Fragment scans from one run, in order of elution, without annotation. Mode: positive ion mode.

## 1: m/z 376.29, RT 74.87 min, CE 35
| 188.9431 | 16 |
| 212.9811 | 18 |
| 238.9737 | 6 |
| 253.1437 | 10 |
| 255.0240 | 6 |
| 257.1866 | 9 |
| 263.3225 | 7 |
| 294.9643 | 6 |
| 306.0908 | 8 |
| 309.1405 | 10 |
| 322.7121 | 9 |
| 327.1330 | 74 |
| 340.0333 | 6 |
| 341.3094 | 59 |
| 345.2890 | 13 |
| 358.3643 | 100 |
| 359.1154 | 63 |
| 367.0522 | 30 |

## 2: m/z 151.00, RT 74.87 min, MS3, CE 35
| 62.1621 | 100 |

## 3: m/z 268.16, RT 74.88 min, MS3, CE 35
| 212.0490 | 100 |
| 252.2325 | 6 |

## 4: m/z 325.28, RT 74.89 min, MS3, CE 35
| 109.1501 | 29 |
| 114.8554 | 19 |
| 137.3559 | 18 |
| 151.1081 | 55 |
| 171.1833 | 23 |
| 182.9922 | 15 |
| 185.0824 | 12 |
| 186.1709 | 26 |
| 186.9805 | 15 |
| 194.9768 | 26 |
| 197.2198 | 33 |
| 224.5031 | 24 |
| 229.2982 | 20 |
| 247.6376 | 100 |
| 249.4268 | 24 |
| 251.1269 | 19 |
| 305.3977 | 13 |
| 307.3625 | 86 |

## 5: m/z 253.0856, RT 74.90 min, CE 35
| 103.0709 | 5 |
| 126.9384 | 2 |
| 150.9256 | 100 |
| 152.0149 | 9 |
| 169.1065 | 2 |
| 179.1480 | 5 |
| 180.1341 | 3 |
| 183.1002 | 7 |
| 185.0639 | 5 |
| 197.0551 | 5 |
| 207.1324 | 5 |
| 217.1331 | 9 |
| 225.0038 | 26 |
| 225.9197 | 3 |
| 235.2486 | 22 |
| 238.1962 | 33 |
| 239.1131 | 4 |

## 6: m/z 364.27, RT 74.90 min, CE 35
| 107.1039 | 24 |
| 130.9430 | 13 |
| 139.1583 | 13 |
| 161.0509 | 15 |
| 175.1013 | 11 |
| 179.1209 | 26 |
| 191.1891 | 13 |
| 205.0758 | 11 |
| 225.0803 | 14 |
| 295.2914 | 22 |
| 305.1785 | 33 |
| 312.7307 | 13 |
| 315.0361 | 13 |
| 321.1758 | 18 |
| 321.9742 | 11 |
| 331.9890 | 15 |
| 346.3008 | 100 |
| 347.2039 | 47 |

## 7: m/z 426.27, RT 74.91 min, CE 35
| 285.2650 | 53 |
| 307.3033 | 7 |
| 385.0772 | 3 |
| 390.2929 | 2 |
| 408.3117 | 100 |

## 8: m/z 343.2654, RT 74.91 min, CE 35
| 297.1833 | 3 |
| 325.3093 | 100 |

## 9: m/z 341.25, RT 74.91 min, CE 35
| 108.8880 | 4 |
| 121.1624 | 3 |
| 123.0283 | 3 |
| 151.0716 | 2 |
| 157.1118 | 3 |
| 169.1020 | 2 |
| 173.0379 | 2 |
| 174.8299 | 2 |
| 181.1654 | 2 |
| 203.1905 | 6 |
| 225.2842 | 5 |
| 246.9799 | 6 |
| 251.2434 | 4 |
| 266.9429 | 3 |
| 285.2163 | 3 |
| 299.2214 | 2 |
| 313.3539 | 4 |
| 323.2932 | 100 |

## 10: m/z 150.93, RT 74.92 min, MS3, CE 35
| 132.7725 | 100 |

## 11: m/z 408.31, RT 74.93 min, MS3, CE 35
| 246.3067 | 10 |
| 365.1483 | 100 |
| 390.0932 | 7 |

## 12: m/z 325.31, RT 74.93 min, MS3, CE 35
| 95.0893 | 9 |
| 108.9228 | 7 |
| 136.6617 | 9 |
| 151.2363 | 15 |
| 165.1660 | 5 |
| 173.1782 | 26 |
| 185.2958 | 6 |
| 201.2434 | 6 |
| 206.8636 | 4 |
| 209.3781 | 4 |
| 225.3394 | 16 |
| 247.3100 | 31 |
| 249.0431 | 8 |
| 307.4135 | 100 |

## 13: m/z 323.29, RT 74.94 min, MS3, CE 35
| 104.9247 | 21 |
| 107.0397 | 30 |
| 132.8307 | 14 |
| 154.7935 | 31 |
| 156.9992 | 30 |
| 176.9729 | 17 |
| 183.1476 | 100 |
| 189.0320 | 19 |
| 197.0410 | 76 |
| 211.0876 | 82 |
| 214.8406 | 21 |
| 224.0931 | 13 |
| 241.2193 | 13 |
| 245.3008 | 24 |
| 247.2600 | 34 |
| 263.3316 | 14 |
| 303.3117 | 14 |
| 305.2319 | 83 |

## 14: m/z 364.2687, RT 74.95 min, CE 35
| 106.9274 | 9 |
| 112.9805 | 11 |
| 125.0908 | 5 |
| 142.8915 | 5 |
| 150.9647 | 5 |
| 166.9517 | 21 |
| 181.1437 | 30 |
| 183.0868 | 8 |
| 184.9535 | 6 |
| 203.0089 | 40 |
| 277.2595 | 10 |
| 305.1343 | 88 |
| 315.0962 | 16 |
| 320.3824 | 8 |
| 327.8897 | 5 |
| 328.8083 | 9 |
| 346.1956 | 100 |
| 347.2161 | 60 |

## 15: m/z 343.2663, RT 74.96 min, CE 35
| 241.2972 | 2 |
| 294.0814 | 2 |
| 325.2365 | 100 |

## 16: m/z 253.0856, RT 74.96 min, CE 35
| 126.0075 | 6 |
| 129.0148 | 7 |
| 146.1253 | 16 |
| 150.9414 | 100 |
| 151.8853 | 56 |
| 170.1681 | 3 |
| 207.9535 | 11 |
| 218.9884 | 5 |
| 225.9736 | 8 |
| 227.1805 | 14 |
| 235.9111 | 15 |

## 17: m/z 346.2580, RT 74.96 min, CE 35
| 155.1700 | 10 |
| 182.9323 | 8 |
| 221.2337 | 13 |
| 223.1450 | 8 |
| 233.0283 | 7 |
| 235.2319 | 21 |
| 237.0056 | 9 |
| 241.1216 | 39 |
| 253.0458 | 16 |
| 257.1936 | 11 |
| 267.1795 | 8 |
| 279.2598 | 11 |
| 282.8411 | 8 |
| 293.1746 | 57 |
| 297.0474 | 10 |
| 314.8558 | 7 |
| 328.2205 | 100 |
| 329.2618 | 18 |

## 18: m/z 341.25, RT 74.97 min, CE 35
| 120.9819 | 2 |
| 172.9277 | 3 |
| 196.8472 | 2 |
| 217.1077 | 3 |
| 231.0922 | 2 |
| 247.2728 | 2 |
| 305.1713 | 4 |
| 323.3056 | 100 |

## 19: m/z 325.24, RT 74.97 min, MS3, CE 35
| 123.2080 | 9 |
| 124.9891 | 4 |
| 132.9080 | 5 |
| 143.2342 | 8 |
| 147.0555 | 5 |
| 151.3814 | 6 |
| 159.0583 | 7 |
| 165.0941 | 6 |
| 185.1244 | 8 |
| 192.9391 | 10 |
| 197.1486 | 10 |
| 211.1058 | 9 |
| 225.2150 | 5 |
| 231.2223 | 17 |
| 241.4974 | 8 |
| 247.3504 | 33 |
| 289.1633 | 8 |
| 307.2851 | 100 |

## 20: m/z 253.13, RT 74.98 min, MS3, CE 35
| 151.0820 | 39 |
| 226.2371 | 100 |

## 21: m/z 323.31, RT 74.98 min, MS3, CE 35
| 92.8293 | 15 |
| 117.3046 | 10 |
| 141.1105 | 9 |
| 157.0143 | 9 |
| 165.0569 | 15 |
| 168.8119 | 13 |
| 183.0849 | 32 |
| 205.3437 | 13 |
| 209.4234 | 9 |
| 220.8742 | 19 |
| 235.3184 | 28 |
| 245.1850 | 79 |
| 247.3322 | 18 |
| 252.8267 | 11 |
| 285.6089 | 9 |
| 287.2466 | 11 |
| 295.5781 | 11 |
| 305.2317 | 100 |

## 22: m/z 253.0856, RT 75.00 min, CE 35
| 81.0228 | 2 |
| 128.9807 | 4 |
| 132.0172 | 3 |
| 146.9880 | 6 |
| 149.0310 | 4 |
| 150.9135 | 100 |
| 151.9261 | 24 |
| 152.9487 | 6 |
| 153.8634 | 3 |
| 172.2177 | 3 |
| 177.0990 | 3 |
| 191.2304 | 2 |
| 194.0714 | 9 |
| 209.2029 | 5 |
| 212.2633 | 3 |
| 236.1637 | 8 |
| 238.0649 | 6 |
| 239.1840 | 6 |

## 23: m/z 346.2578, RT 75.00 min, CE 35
| 155.0290 | 13 |
| 168.8222 | 21 |
| 188.9918 | 11 |
| 190.9227 | 8 |
| 193.0172 | 20 |
| 206.9485 | 7 |
| 221.2650 | 14 |
| 227.2523 | 13 |
| 235.2957 | 12 |
| 241.1568 | 32 |
| 251.1874 | 12 |
| 253.0083 | 7 |
| 275.2745 | 53 |
| 293.2282 | 47 |
| 300.0634 | 9 |
| 315.0858 | 24 |
| 328.1771 | 100 |
| 328.8911 | 26 |

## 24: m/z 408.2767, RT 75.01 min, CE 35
| 129.0434 | 6 |
| 163.0116 | 8 |
| 198.1049 | 9 |
| 201.0374 | 9 |
| 227.0812 | 12 |
| 228.9479 | 7 |
| 235.8907 | 6 |
| 241.2919 | 10 |
| 255.2797 | 10 |
| 265.1709 | 13 |
| 311.3871 | 26 |
| 323.3278 | 12 |
| 341.3395 | 21 |
| 355.2130 | 42 |
| 366.8190 | 11 |
| 372.7617 | 25 |
| 373.4321 | 6 |
| 390.3391 | 100 |

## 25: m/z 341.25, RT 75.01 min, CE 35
| 121.0970 | 3 |
| 135.1639 | 3 |
| 165.0021 | 2 |
| 183.1796 | 2 |
| 210.9555 | 3 |
| 216.9337 | 3 |
| 223.1731 | 2 |
| 229.1475 | 4 |
| 253.1769 | 3 |
| 279.2575 | 2 |
| 305.1876 | 6 |
| 323.2566 | 100 |
| 332.3719 | 3 |

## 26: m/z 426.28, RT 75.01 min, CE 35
| 130.9507 | 3 |
| 215.2252 | 3 |
| 226.9027 | 2 |
| 238.1835 | 4 |
| 274.3237 | 4 |
| 285.2538 | 33 |
| 286.3241 | 3 |
| 307.3152 | 28 |
| 357.2540 | 7 |
| 359.2776 | 4 |
| 377.1653 | 2 |
| 382.2281 | 2 |
| 391.4014 | 3 |
| 402.3005 | 6 |
| 408.1672 | 100 |
| 409.3540 | 4 |
| 412.4681 | 2 |

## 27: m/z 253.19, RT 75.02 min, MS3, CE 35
| 150.9650 | 100 |
| 238.1431 | 63 |

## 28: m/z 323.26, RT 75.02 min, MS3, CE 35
| 92.9257 | 7 |
| 95.1882 | 6 |
| 135.0309 | 12 |
| 162.9510 | 19 |
| 168.8172 | 35 |
| 171.0893 | 11 |
| 178.9895 | 5 |
| 182.9870 | 14 |
| 197.0928 | 10 |
| 211.2445 | 13 |
| 244.9360 | 11 |
| 245.5596 | 8 |
| 247.2936 | 62 |
| 253.1377 | 16 |
| 254.8219 | 6 |
| 269.2683 | 7 |
| 279.1349 | 6 |
| 305.1316 | 100 |

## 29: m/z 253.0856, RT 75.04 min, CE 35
| 128.9783 | 18 |
| 151.0721 | 100 |
| 151.9630 | 91 |
| 161.0182 | 4 |
| 181.9328 | 12 |
| 185.9471 | 6 |
| 210.9956 | 10 |
| 218.2571 | 8 |
| 226.0511 | 15 |
| 236.1468 | 19 |
| 239.1577 | 50 |

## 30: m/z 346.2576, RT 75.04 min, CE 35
| 168.9034 | 33 |
| 183.0986 | 40 |
| 191.1794 | 48 |
| 193.0340 | 44 |
| 199.0564 | 30 |
| 222.8812 | 68 |
| 227.0446 | 43 |
| 233.0760 | 44 |
| 235.2003 | 39 |
| 241.2161 | 71 |
| 257.0738 | 54 |
| 275.0423 | 99 |
| 284.2843 | 35 |
| 296.8447 | 100 |
| 311.2368 | 52 |
| 318.1445 | 30 |
| 328.2729 | 69 |
| 329.1374 | 41 |

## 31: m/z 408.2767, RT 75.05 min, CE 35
| 140.9145 | 4 |
| 227.1026 | 6 |
| 263.1299 | 4 |
| 267.0905 | 8 |
| 281.1005 | 3 |
| 292.1056 | 10 |
| 295.0139 | 16 |
| 305.3557 | 6 |
| 313.3574 | 17 |
| 341.3302 | 45 |
| 344.0190 | 14 |
| 355.3477 | 37 |
| 359.2665 | 21 |
| 362.2779 | 11 |
| 367.1547 | 17 |
| 372.1653 | 33 |
| 390.1798 | 100 |
| 391.2022 | 13 |

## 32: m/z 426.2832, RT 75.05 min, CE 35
| 162.9252 | 12 |
| 184.9539 | 28 |
| 251.1979 | 16 |
| 263.1918 | 22 |
| 296.3668 | 12 |
| 318.3585 | 16 |
| 336.0110 | 12 |
| 360.8822 | 7 |
| 372.8991 | 13 |
| 377.3933 | 60 |
| 390.9117 | 8 |
| 408.4318 | 100 |

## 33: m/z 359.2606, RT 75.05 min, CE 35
| 149.1198 | 3 |
| 176.9069 | 2 |
| 229.2053 | 4 |
| 247.0927 | 5 |
| 265.2583 | 12 |
| 273.1599 | 4 |
| 278.8074 | 5 |
| 306.7742 | 2 |
| 309.2985 | 7 |
| 326.2196 | 2 |
| 330.6786 | 3 |
| 331.3188 | 2 |
| 341.2738 | 100 |

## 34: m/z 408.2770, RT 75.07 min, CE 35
| 130.8535 | 16 |
| 193.0587 | 23 |
| 198.8853 | 8 |
| 229.1256 | 15 |
| 305.3510 | 32 |
| 341.1879 | 7 |
| 344.6846 | 9 |
| 355.3083 | 37 |
| 356.8811 | 31 |
| 359.1103 | 37 |
| 372.7277 | 11 |
| 390.3927 | 100 |

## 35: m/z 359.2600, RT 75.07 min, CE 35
| 86.1115 | 6 |
| 183.1512 | 4 |
| 233.0431 | 7 |
| 251.2829 | 34 |
| 265.2507 | 8 |
| 295.2923 | 7 |
| 313.3705 | 4 |
| 324.3596 | 2 |
| 341.1780 | 100 |
| 342.1252 | 12 |

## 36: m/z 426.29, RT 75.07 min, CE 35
| 136.8333 | 7 |
| 199.0389 | 10 |
| 266.1127 | 6 |
| 285.1328 | 44 |
| 309.7724 | 22 |
| 328.1327 | 8 |
| 334.1613 | 8 |
| 336.3515 | 13 |
| 337.2256 | 10 |
| 339.1898 | 18 |
| 365.2056 | 8 |
| 384.9879 | 22 |
| 390.8787 | 41 |
| 398.2876 | 10 |
| 407.8002 | 100 |
| 408.4977 | 61 |
| 410.3800 | 7 |
| 417.2664 | 10 |

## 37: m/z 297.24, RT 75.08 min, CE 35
| 123.1522 | 4 |
| 137.0688 | 3 |
| 138.9728 | 4 |
| 168.8822 | 3 |
| 194.9591 | 3 |
| 197.0766 | 7 |
| 225.1865 | 3 |
| 239.0630 | 3 |
| 243.2941 | 4 |
| 250.9664 | 3 |
| 261.1564 | 6 |
| 279.2194 | 100 |
| 280.1372 | 2 |
| 288.1414 | 6 |

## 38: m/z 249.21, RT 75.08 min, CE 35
| 116.8582 | 13 |
| 123.0434 | 2 |
| 147.0294 | 3 |
| 172.9751 | 100 |
| 174.8103 | 7 |
| 193.1124 | 3 |
| 202.9936 | 2 |
| 231.0120 | 32 |

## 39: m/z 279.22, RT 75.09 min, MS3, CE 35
| 101.1523 | 29 |
| 109.0633 | 6 |
| 148.7559 | 9 |
| 159.1453 | 17 |
| 168.9640 | 17 |
| 175.2522 | 8 |
| 177.2301 | 9 |
| 181.1856 | 12 |
| 183.2187 | 7 |
| 191.0612 | 12 |
| 194.7856 | 57 |
| 219.1777 | 13 |
| 221.2979 | 15 |
| 237.3052 | 26 |
| 242.6593 | 9 |
| 243.3558 | 6 |
| 251.4136 | 18 |
| 261.2227 | 100 |

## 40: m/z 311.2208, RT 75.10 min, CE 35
| 127.1317 | 2 |
| 210.9022 | 4 |
| 252.9153 | 3 |
| 255.2103 | 4 |
| 275.2700 | 11 |
| 283.1459 | 3 |
| 288.1160 | 2 |
| 293.2023 | 100 |

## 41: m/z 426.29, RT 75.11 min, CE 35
| 225.1551 | 45 |
| 285.1662 | 17 |
| 304.7365 | 15 |
| 357.1207 | 10 |
| 382.9853 | 14 |
| 390.2052 | 17 |
| 408.1225 | 100 |

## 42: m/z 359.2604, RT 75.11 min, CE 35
| 202.2045 | 2 |
| 211.1470 | 3 |
| 251.2270 | 10 |
| 265.1348 | 4 |
| 299.3644 | 3 |
| 323.3571 | 3 |
| 331.1176 | 2 |
| 341.3300 | 100 |

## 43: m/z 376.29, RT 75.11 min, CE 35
| 140.9040 | 11 |
| 180.9783 | 7 |
| 219.1250 | 13 |
| 225.1960 | 31 |
| 234.2442 | 6 |
| 237.1726 | 10 |
| 271.2526 | 25 |
| 273.1694 | 13 |
| 285.7360 | 14 |
| 291.3008 | 24 |
| 305.2929 | 14 |
| 309.1923 | 9 |
| 322.2890 | 7 |
| 327.2881 | 12 |
| 331.1896 | 5 |
| 358.8416 | 100 |

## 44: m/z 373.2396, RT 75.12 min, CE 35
| 154.8544 | 5 |
| 174.9923 | 5 |
| 186.8202 | 4 |
| 206.9296 | 3 |
| 215.1783 | 4 |
| 243.2549 | 8 |
| 265.2554 | 4 |
| 279.3442 | 6 |
| 281.2691 | 11 |
| 282.8889 | 5 |
| 285.1045 | 7 |
| 309.3182 | 5 |
| 327.3969 | 4 |
| 337.2394 | 10 |
| 342.1254 | 16 |
| 353.4340 | 2 |
| 355.2034 | 100 |
| 356.2552 | 4 |

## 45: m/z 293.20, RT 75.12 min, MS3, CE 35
| 112.9727 | 4 |
| 132.9368 | 8 |
| 135.2517 | 4 |
| 161.1735 | 6 |
| 169.9129 | 5 |
| 171.0722 | 4 |
| 179.1136 | 6 |
| 182.9790 | 5 |
| 187.2709 | 7 |
| 197.1729 | 10 |
| 201.0854 | 4 |
| 209.4589 | 7 |
| 217.2822 | 5 |
| 223.4164 | 4 |
| 224.0367 | 7 |
| 235.2621 | 12 |
| 237.0913 | 4 |
| 275.2912 | 100 |

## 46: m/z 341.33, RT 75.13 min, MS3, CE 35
| 131.0646 | 11 |
| 176.2185 | 16 |
| 181.0864 | 10 |
| 251.3113 | 72 |
| 323.2573 | 100 |

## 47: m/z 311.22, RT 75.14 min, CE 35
| 120.9873 | 4 |
| 143.1283 | 2 |
| 167.0498 | 2 |
| 179.1481 | 4 |
| 183.0204 | 5 |
| 212.9810 | 3 |
| 220.9436 | 3 |
| 225.1433 | 3 |
| 247.0635 | 4 |
| 252.7565 | 4 |
| 265.1806 | 5 |
| 267.2312 | 3 |
| 275.1859 | 15 |
| 288.0401 | 3 |
| 293.2083 | 100 |

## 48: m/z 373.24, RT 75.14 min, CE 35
| 108.9888 | 4 |
| 132.8706 | 5 |
| 201.1071 | 4 |
| 243.2468 | 10 |
| 244.8915 | 9 |
| 255.1141 | 12 |
| 264.8631 | 11 |
| 271.1566 | 15 |
| 272.2393 | 5 |
| 281.1421 | 19 |
| 309.1684 | 13 |
| 314.0782 | 6 |
| 324.0899 | 20 |
| 337.3818 | 13 |
| 354.9648 | 100 |

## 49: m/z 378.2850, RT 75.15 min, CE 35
| 132.8943 | 24 |
| 137.0875 | 13 |
| 148.9520 | 13 |
| 163.0256 | 12 |
| 217.1756 | 14 |
| 227.1367 | 16 |
| 241.2130 | 11 |
| 249.2309 | 11 |
| 275.2092 | 12 |
| 277.0877 | 25 |
| 289.0385 | 30 |
| 304.3706 | 12 |
| 309.2989 | 8 |
| 310.8744 | 12 |
| 342.8312 | 65 |
| 360.1711 | 100 |
| 361.3751 | 9 |
| 363.8226 | 10 |

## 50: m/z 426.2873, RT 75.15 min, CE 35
| 212.8784 | 6 |
| 241.0118 | 13 |
| 267.0481 | 4 |
| 282.0836 | 7 |
| 285.2523 | 9 |
| 307.3366 | 29 |
| 377.0894 | 6 |
| 391.0354 | 12 |
| 408.1893 | 100 |

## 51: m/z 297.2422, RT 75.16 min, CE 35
| 95.1168 | 3 |
| 169.0884 | 3 |
| 237.2694 | 6 |
| 251.2047 | 5 |
| 261.1521 | 4 |
| 279.1288 | 100 |
| 279.8270 | 3 |

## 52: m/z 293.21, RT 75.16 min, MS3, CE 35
| 99.1417 | 3 |
| 120.9754 | 3 |
| 127.3076 | 4 |
| 151.0879 | 12 |
| 163.1061 | 4 |
| 168.7455 | 3 |
| 193.0993 | 6 |
| 195.1696 | 4 |
| 197.1421 | 13 |
| 207.4270 | 4 |
| 222.9837 | 12 |
| 229.1703 | 5 |
| 235.2592 | 11 |
| 237.3466 | 8 |
| 239.3818 | 6 |
| 247.1842 | 9 |
| 251.1031 | 11 |
| 275.2547 | 100 |

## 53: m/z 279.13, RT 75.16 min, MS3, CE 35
| 104.9868 | 6 |
| 110.9677 | 23 |
| 131.1518 | 9 |
| 145.2841 | 17 |
| 151.1183 | 20 |
| 153.0691 | 8 |
| 161.3761 | 27 |
| 165.0569 | 7 |
| 189.1556 | 29 |
| 195.2654 | 18 |
| 221.1825 | 49 |
| 243.1492 | 12 |
| 251.1205 | 11 |
| 261.2608 | 100 |

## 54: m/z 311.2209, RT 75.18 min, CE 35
| 143.1790 | 2 |
| 195.1565 | 2 |
| 239.0420 | 3 |
| 253.2325 | 6 |
| 267.2582 | 3 |
| 275.2702 | 15 |
| 293.2397 | 100 |

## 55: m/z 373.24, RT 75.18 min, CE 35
| 149.0311 | 3 |
| 177.0634 | 11 |
| 225.1126 | 3 |
| 236.2279 | 8 |
| 243.2139 | 25 |
| 255.2379 | 12 |
| 257.1379 | 4 |
| 265.1714 | 27 |
| 279.1760 | 18 |
| 311.6846 | 18 |
| 312.6606 | 23 |
| 338.9312 | 14 |
| 341.8254 | 9 |
| 352.4339 | 7 |
| 355.2446 | 100 |
| 356.2049 | 6 |

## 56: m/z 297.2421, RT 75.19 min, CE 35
| 107.1115 | 2 |
| 138.9709 | 4 |
| 149.1738 | 2 |
| 211.1160 | 3 |
| 213.2025 | 4 |
| 219.1631 | 5 |
| 221.1343 | 6 |
| 237.2046 | 10 |
| 239.2045 | 11 |
| 243.2209 | 4 |
| 256.0978 | 2 |
| 268.0278 | 2 |
| 279.2723 | 100 |
| 288.1180 | 2 |

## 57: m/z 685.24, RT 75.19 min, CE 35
| 405.0623 | 69 |
| 485.6697 | 41 |
| 598.1484 | 49 |
| 611.8828 | 64 |
| 629.9611 | 65 |
| 638.8484 | 83 |
| 648.4929 | 67 |
| 667.5020 | 100 |

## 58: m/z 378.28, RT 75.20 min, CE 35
| 124.9708 | 16 |
| 147.0351 | 47 |
| 163.1357 | 44 |
| 165.1062 | 24 |
| 187.2011 | 16 |
| 211.1316 | 36 |
| 239.1666 | 13 |
| 240.9933 | 31 |
| 251.1151 | 21 |
| 264.3207 | 35 |
| 286.1242 | 18 |
| 288.1349 | 49 |
| 321.2208 | 28 |
| 342.4140 | 24 |
| 343.1400 | 56 |
| 357.0262 | 15 |
| 358.1779 | 22 |
| 361.3501 | 100 |

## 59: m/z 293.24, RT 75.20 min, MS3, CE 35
| 95.1040 | 4 |
| 97.0780 | 4 |
| 130.9713 | 6 |
| 137.1420 | 6 |
| 161.1202 | 7 |
| 175.1000 | 5 |
| 176.9795 | 6 |
| 183.1095 | 5 |
| 192.8485 | 6 |
| 197.0900 | 6 |
| 201.1845 | 6 |
| 211.4297 | 4 |
| 215.1058 | 5 |
| 235.2717 | 17 |
| 237.0233 | 4 |
| 239.1977 | 8 |
| 251.1742 | 7 |
| 275.2503 | 100 |

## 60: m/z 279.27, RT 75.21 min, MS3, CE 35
| 97.0478 | 12 |
| 105.0994 | 10 |
| 147.2814 | 9 |
| 169.0514 | 10 |
| 181.0365 | 8 |
| 183.3026 | 24 |
| 185.1355 | 13 |
| 188.8769 | 9 |
| 195.8381 | 8 |
| 203.0890 | 23 |
| 217.2195 | 9 |
| 219.4003 | 21 |
| 221.1559 | 29 |
| 232.7954 | 10 |
| 235.1246 | 19 |
| 237.2174 | 17 |
| 243.1539 | 32 |
| 261.2079 | 100 |

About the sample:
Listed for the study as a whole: food metagenome, blank sample
Instrument: LTQ-FT (Thermo Fisher Scientific)
Sample: food: Liquid milk; organism: food metagenome
Data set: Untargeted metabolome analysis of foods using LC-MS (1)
